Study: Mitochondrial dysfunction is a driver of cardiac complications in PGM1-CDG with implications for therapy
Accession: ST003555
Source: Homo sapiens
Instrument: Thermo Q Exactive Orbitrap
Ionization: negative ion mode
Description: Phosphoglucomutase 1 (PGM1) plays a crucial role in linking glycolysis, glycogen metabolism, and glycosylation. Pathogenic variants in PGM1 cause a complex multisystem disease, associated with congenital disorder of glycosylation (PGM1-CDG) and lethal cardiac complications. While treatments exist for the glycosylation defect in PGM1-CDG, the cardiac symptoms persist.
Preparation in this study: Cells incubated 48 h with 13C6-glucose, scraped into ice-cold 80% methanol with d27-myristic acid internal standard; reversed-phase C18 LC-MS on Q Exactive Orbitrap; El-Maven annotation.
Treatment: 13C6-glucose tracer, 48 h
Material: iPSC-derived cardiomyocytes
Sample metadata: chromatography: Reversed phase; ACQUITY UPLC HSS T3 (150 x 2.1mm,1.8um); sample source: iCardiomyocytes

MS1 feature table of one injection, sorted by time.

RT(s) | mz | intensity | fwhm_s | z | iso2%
1865 | 415.354 | 8.9e5 | 13 | - | -
1865 | 394.343 | 6.9e5 | 10 | - | -
1865 | 378.337 | 7.9e6 | 10 | 1 | 3
1865 | 415.317 | 5.4e6 | 11 | 1 | 3
1865 | 355.295 | 4.1e6 | 12 | 1 | -
1865 | 414.314 | 1.6e6 | 13 | - | -
1866 | 141.017 | 6.4e6 | 12 | - | -
1866 | 383.174 | 3.8e6 | 25 | 1 | 11
1866 | 443.349 | 6.6e5 | 55 | 1 | -
1866 | 454.365 | 5.9e5 | 11 | 1 | -
1867 | 481.401 | 1.2e6 | 8 | 1 | -
1869 | 773.679 | 6.1e5 | 10 | 1 | -
1869 | 125.097 | 4.9e5 | 14 | - | -
1869 | 509.394 | 4.7e5 | 12 | - | -
1870 | 759.663 | 1.7e6 | 11 | 1 | 11
1870 | 806.733 | 4.8e5 | 8 | 1 | -
1871 | 254.249 | 3.7e6 | 10 | 1 | -
1871 | 578.491 | 6.6e5 | 19 | 1 | -
1871 | 75.009 | 1.2e6 | 35 | - | -
1872 | 253.217 | 7.6e6 | 13 | 1 | -
1872 | 314.269 | 8.5e5 | 12 | 1 | -
1873 | 130.944 | 1.3e7 | 10 | - | -
1874 | 439.318 | 1.4e6 | 13 | 1 | -
1875 | 110.976 | 1.3e6 | 256 | - | -
1875 | 447.344 | 8.4e5 | 12 | 1 | -
1875 | 411.322 | 7.7e5 | 15 | 1 | -
1875 | 454.353 | 7.4e5 | 14 | 1 | -
1876 | 130.944 | 1.0e7 | 2 | - | -
1876 | 556.386 | 1.6e6 | 14 | 1 | -
1878 | 141.017 | 6.1e6 | 12 | - | -
1879 | 130.944 | 1.1e7 | 4 | - | -
1879 | 455.385 | 1.0e7 | 12 | 1 | 4
1879 | 431.341 | 1.1e6 | 9 | 1 | 31
1879 | 220.207 | 6.8e5 | 12 | - | -
1879 | 341.269 | 4.8e5 | 14 | - | -
1879 | 238.217 | 8.3e5 | 14 | - | -
1879 | 341.280 | 6.9e5 | 12 | 1 | -
1879 | 532.389 | 5.5e5 | 13 | 1 | 28
1879 | 269.259 | 5.0e5 | 14 | - | -
1880 | 395.364 | 1.5e6 | 17 | - | -
1880 | 346.285 | 7.5e5 | 33 | - | -
1880 | 556.434 | 7.1e5 | 15 | 1 | -
1882 | 387.322 | 5.8e6 | 15 | 1 | 3
1882 | 270.399 | 1.6e6 | 10 | 1 | -
1882 | 327.301 | 7.7e5 | 12 | 1 | -
1883 | 267.244 | 1.9e6 | 20 | 1 | -
1883 | 433.320 | 5.9e5 | 20 | 1 | -
1883 | 269.393 | 4.7e5 | 10 | - | -
1886 | 475.354 | 4.9e5 | 13 | 1 | -
1886 | 196.171 | 5.9e5 | 38 | - | -
1887 | 170.119 | 2.6e6 | 17 | 1 | -
1887 | 346.285 | 8.3e5 | 5 | - | -
1888 | 241.217 | 4.1e6 | 4 | 1 | -
1889 | 462.333 | 7.0e6 | 10 | 1 | 4
1889 | 402.312 | 4.3e6 | 10 | 1 | 3
1889 | 469.438 | 5.5e5 | 9 | 1 | -
1889 | 369.275 | 1.5e6 | 10 | 1 | -
1889 | 425.338 | 1.2e6 | 14 | 1 | -
1889 | 467.349 | 1.1e6 | 32 | - | -
1889 | 407.327 | 1.0e6 | 22 | - | -
1889 | 438.289 | 6.0e5 | 10 | 1 | 36
1890 | 130.944 | 1.0e7 | 15 | - | -
1890 | 210.150 | 6.2e6 | 27 | - | -
1890 | 498.355 | 5.0e5 | 10 | - | -
1891 | 326.269 | 2.0e6 | 18 | 1 | -
1891 | 518.370 | 5.4e5 | 13 | - | -
1892 | 337.285 | 2.8e6 | 19 | 1 | -
1892 | 303.232 | 1.3e6 | 10 | 1 | 10
1892 | 386.290 | 1.3e6 | 16 | - | -
1893 | 458.368 | 6.8e5 | 38 | - | -
1894 | 335.270 | 2.0e6 | 9 | 1 | -
1894 | 346.285 | 8.7e5 | 6 | - | -
1894 | 254.371 | 5.7e6 | 3 | - | -
1894 | 457.364 | 2.9e6 | 34 | - | -
1894 | 409.343 | 6.6e5 | 14 | 1 | -
1895 | 469.365 | 2.2e6 | 13 | 1 | -
1895 | 481.401 | 1.5e6 | 10 | 1 | -
1895 | 283.239 | 1.3e6 | 13 | 1 | -
1895 | 354.312 | 6.2e5 | 11 | - | -
1896 | 414.333 | 1.1e6 | 12 | 1 | -
1897 | 346.285 | 9.0e5 | 3 | - | -
1897 | 484.376 | 6.6e5 | 13 | - | -
1898 | 279.232 | 1.3e7 | 12 | 1 | 2
1898 | 611.508 | 5.1e5 | 9 | 1 | -
1901 | 130.944 | 9.3e6 | 5 | - | -
1901 | 254.371 | 4.9e6 | 60 | - | -
1901 | 114.092 | 1.6e6 | 202 | - | -
1901 | 346.285 | 9.4e5 | 4 | - | -
1901 | 471.380 | 5.1e5 | 16 | 1 | -
1902 | 459.380 | 1.0e6 | 14 | 1 | -
1903 | 447.134 | 5.2e5 | 13 | - | -
1903 | 172.966 | 5.1e5 | 340 | - | -
1903 | 393.294 | 5.0e5 | 13 | - | -
1904 | 413.290 | 1.5e6 | 8 | 1 | -
1904 | 711.306 | 1.4e6 | 10 | 1 | -
1904 | 346.285 | 1.0e6 | 2 | - | -
1904 | 77.260 | 8.8e5 | 9 | - | -
1904 | 393.284 | 8.7e5 | 178 | - | -
1904 | 681.296 | 6.2e5 | 9 | 1 | -
1904 | 77.259 | 5.5e5 | 8 | - | -
